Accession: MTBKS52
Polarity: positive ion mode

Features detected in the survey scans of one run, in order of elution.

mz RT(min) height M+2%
516.317 4.03 6.1e0 -
130.005 4.03 1.1e1 -
661.319 4.04 6.6e0 -
330.236 4.07 1.0e1 -
701.096 4.08 2.7e1 -
481.985 4.08 2.5e1 -
574.016 4.08 5.1e0 -
336.011 4.11 8.9e0 -
431.095 4.12 4.4e1 -
503.025 4.12 2.1e1 -
169.978 4.12 1.0e1 -
140.962 4.12 4.1e0 -
159.104 4.13 2.7e1 -
115.962 4.13 1.3e1 -
757.214 4.13 1.1e1 -
593.122 4.15 2.9e1 -
330.556 4.17 3.3e1 -
117.934 4.17 4.1e0 -
100.512 4.18 7.1e0 -
199.060 4.19 1.8e1 -
143.963 4.19 7.1e0 -
181.051 4.19 4.3e1 -
369.123 4.22 8.1e0 -
373.247 4.22 8.1e0 -
112.017 4.23 1.3e1 -
143.048 4.23 5.1e0 -
186.956 4.24 3.0e1 -
169.977 4.25 8.1e0 -
142.966 4.25 6.6e0 -
614.145 4.28 1.6e1 -
1214.261 4.28 1.4e1 -
529.038 4.29 4.4e1 -
633.120 4.29 3.6e1 -
325.043 4.29 2.4e1 -
738.077 4.29 2.0e1 -
635.128 4.30 5.4e0 -
536.219 4.30 4.3e1 -
648.575 4.30 2.7e1 -
111.984 4.32 1.5e1 -
345.562 4.32 4.1e0 -
